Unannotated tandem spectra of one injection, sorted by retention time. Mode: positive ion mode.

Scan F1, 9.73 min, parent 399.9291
ProductMz  Abundance
124.050  474
133.086  549
184.882  674
192.189  524
193.003  849
213.076  599
213.981  500
228.951  450
231.052  999
233.020  749
267.138  549
275.948  500
283.264  474
332.980  924
333.004  974
344.180  500
353.234  500
356.075  624
397.023  474
397.333  799
398.271  599
398.305  699

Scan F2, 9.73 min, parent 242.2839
ProductMz  Abundance
85.099  74
87.972  79
90.978  77
119.060  108
121.088  74
152.954  102
153.998  60
156.975  45
158.963  62
160.087  77
182.052  102
184.077  48
184.887  74
195.973  136
236.998  45
242.286  999

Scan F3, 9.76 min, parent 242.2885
ProductMz  Abundance
85.104  428
87.977  415
90.979  454
106.950  259
107.964  701
119.084  415
120.080  376
124.094  259
134.088  247
159.115  221
174.932  208
195.971  999
197.068  234
226.096  259
228.059  247

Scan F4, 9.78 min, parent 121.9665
ProductMz  Abundance
121.037  57
121.967  999
122.013  80
122.072  154
122.096  595

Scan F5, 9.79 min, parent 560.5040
ProductMz  Abundance
90.977  183
135.000  124
158.963  86
170.032  71
189.964  65
195.971  57
219.073  59
226.949  233
233.025  69
258.996  82
271.299  80
281.299  78
281.932  59
292.258  69
407.282  59
433.115  63
515.331  78
536.867  69
557.495  115
558.299  63
558.437  73
560.510  999

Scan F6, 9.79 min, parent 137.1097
ProductMz  Abundance
80.050  50
95.061  85
97.072  78
109.075  97
121.086  78
122.083  197
137.109  999

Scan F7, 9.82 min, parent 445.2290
ProductMz  Abundance
87.976  56
90.976  58
140.066  79
140.970  58
148.012  74
179.111  81
195.971  88
205.106  74
213.985  123
223.080  56
226.951  190
227.952  104
247.147  74
295.179  60
295.899  58
319.092  58
331.941  72
387.223  74
399.221  67
399.248  83
443.228  116
443.333  999

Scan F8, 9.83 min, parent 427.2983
ProductMz  Abundance
90.976  282
109.063  36
158.968  99
162.995  55
177.033  34
181.081  93
188.895  33
226.950  292
242.817  33
283.106  33
290.128  33
296.959  38
297.143  33
311.288  33
344.113  40
424.505  33
424.968  34
425.289  52
425.331  42
425.437  60
425.509  40
427.302  999

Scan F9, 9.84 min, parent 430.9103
ProductMz  Abundance
90.959  75
90.976  387
151.108  91
158.963  294
162.995  152
168.077  75
169.048  75
211.051  80
226.952  999
227.950  69
268.954  67
271.133  69
274.990  72
284.967  69
287.092  104
295.899  69
312.303  85
317.064  72
318.997  67
428.309  195
429.258  190
429.292  526

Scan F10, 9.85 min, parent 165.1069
ProductMz  Abundance
82.068  67
83.056  68
84.049  47
107.060  48
108.046  54
120.985  41
124.087  999
125.082  117
125.107  67
148.090  154
149.080  50

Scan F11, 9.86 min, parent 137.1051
ProductMz  Abundance
120.080  22
137.108  999

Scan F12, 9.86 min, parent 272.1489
ProductMz  Abundance
98.035  97
121.078  68
124.068  117
134.997  58
136.996  88
148.090  65
150.054  84
190.118  84
205.068  71
215.086  84
224.107  107
230.141  999
231.140  55
233.084  58
233.112  52
255.127  81
269.908  81
270.245  58
270.280  360
272.147  707

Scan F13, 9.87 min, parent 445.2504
ProductMz  Abundance
101.072  63
147.002  91
148.010  72
168.999  67
195.976  89
226.953  63
235.990  77
239.986  60
295.895  87
316.092  89
331.900  63
331.951  171
341.188  103
353.234  67
376.272  70
399.039  94
399.239  236
442.727  96
443.229  128
443.255  132
443.299  313
443.340  999

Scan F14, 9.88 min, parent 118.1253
ProductMz  Abundance
100.111  172
118.123  999

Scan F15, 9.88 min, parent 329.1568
ProductMz  Abundance
90.938  119
90.977  999
95.047  99
123.042  153
138.105  168
158.950  114
160.974  178
162.900  124
163.001  119
165.051  129
165.107  124
191.020  138
207.092  134
207.125  307
211.128  99
237.102  124
248.145  109
271.121  104
288.946  119
310.326  148
327.150  119
327.387  262

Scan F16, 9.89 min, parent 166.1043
ProductMz  Abundance
84.043  76
124.087  999
125.072  63
125.088  105
148.088  46

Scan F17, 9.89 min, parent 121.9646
ProductMz  Abundance
97.983  107
103.955  148
104.047  114
107.075  62
121.965  999

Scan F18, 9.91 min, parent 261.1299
ProductMz  Abundance
101.067  44
125.028  46
126.029  252
135.001  46
147.096  94
158.964  46
162.104  35
173.107  91
175.115  54
189.142  44
193.123  54
195.964  35
206.104  61
210.912  35
261.129  999

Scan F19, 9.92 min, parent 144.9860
ProductMz  Abundance
121.966  999
122.969  40
123.966  61
131.961  113
144.982  225

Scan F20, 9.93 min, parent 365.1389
ProductMz  Abundance
78.980  24
87.095  25
90.977  182
147.014  22
158.965  121
159.945  21
159.967  20
162.995  34
191.001  23
191.034  20
205.103  26
219.058  20
226.952  266
239.103  26
277.140  20
290.070  18
301.212  20
307.156  31
321.908  29
363.176  46
363.242  19
365.137  999

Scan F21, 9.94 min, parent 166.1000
ProductMz  Abundance
81.039  35
84.044  51
85.042  39
124.087  794
125.070  73
125.087  72
148.092  58
166.099  999

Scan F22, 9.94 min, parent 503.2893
ProductMz  Abundance
119.086  42
124.044  57
125.092  39
137.100  44
147.014  45
163.044  50
177.079  50
217.043  50
226.955  45
231.112  60
252.879  45
268.159  45
298.970  50
312.167  49
317.189  49
399.232  88
445.359  42
457.280  230
501.252  83
501.320  144
501.387  102
503.284  999

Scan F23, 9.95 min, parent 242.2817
ProductMz  Abundance
85.101  159
90.971  85
106.952  108
107.086  71
108.899  51
134.069  57
135.995  82
157.073  62
162.094  71
181.046  68
183.058  68
186.087  99
189.124  68
195.973  144
203.117  85
242.284  999

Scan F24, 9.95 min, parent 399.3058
ProductMz  Abundance
125.135  60
146.995  49
152.969  65
159.092  56
162.978  58
162.998  120
181.085  62
219.076  80
226.953  49
227.948  58
233.020  78
246.012  62
253.107  49
263.035  60
273.029  67
284.804  56
311.226  62
314.143  58
379.180  56
380.190  58
397.304  62
399.309  999

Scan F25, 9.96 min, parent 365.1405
ProductMz  Abundance
90.977  218
105.032  33
125.019  37
137.062  32
146.975  29
157.084  30
158.964  165
192.094  29
199.150  39
217.074  57
226.924  52
226.952  282
253.928  30
260.017  28
289.137  39
298.971  33
319.206  40
340.056  29
347.302  30
363.177  33
363.207  53
365.138  999

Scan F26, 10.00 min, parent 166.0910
ProductMz  Abundance
84.045  60
124.088  999
125.071  42
148.087  68

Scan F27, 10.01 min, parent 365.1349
ProductMz  Abundance
90.977  297
123.042  38
146.046  38
158.964  544
162.999  78
170.026  35
171.117  37
184.876  35
191.008  34
193.086  35
209.082  32
226.954  277
229.016  46
234.084  49
250.010  37
270.825  37
294.948  44
311.201  40
322.974  37
347.169  41
363.165  32
365.136  999

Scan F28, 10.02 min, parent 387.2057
ProductMz  Abundance
80.949  47
90.978  59
121.062  38
132.971  58
148.016  59
152.008  105
155.069  40
168.041  86
169.035  165
177.049  41
177.093  52
190.016  86
191.008  65
197.079  40
216.924  89
242.285  41
258.976  52
329.373  46
385.019  44
385.179  160
385.255  344
387.200  999

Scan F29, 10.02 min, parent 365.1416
ProductMz  Abundance
90.977  999
107.966  69
112.081  97
137.060  177
158.966  492
161.027  114
171.116  97
177.082  83
193.079  73
209.071  90
217.075  121
221.112  83
226.953  475
227.026  83
252.868  87
289.121  76
289.956  135
297.129  73
299.934  104
301.313  94
307.151  125
322.962  97

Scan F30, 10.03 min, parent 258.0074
ProductMz  Abundance
87.977  165
90.977  999
104.009  111
105.005  118
107.970  67
125.033  87
140.069  91
148.008  71
155.960  87
190.019  209
190.970  148
191.014  81
206.172  101
217.121  67
220.946  57
240.275  165

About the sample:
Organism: Homo sapiens
Mass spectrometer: impact
Study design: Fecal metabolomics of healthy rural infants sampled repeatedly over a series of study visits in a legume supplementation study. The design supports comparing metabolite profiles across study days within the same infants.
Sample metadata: extract: ethanol-water (9:1); material: feces; method: C18 reverse phase, ESI positive, Maxis Impact HD; clinical group: healthy; time: day 12
Title: Malawi Legume Study
Keywords: Stool, metabolomics
Accession: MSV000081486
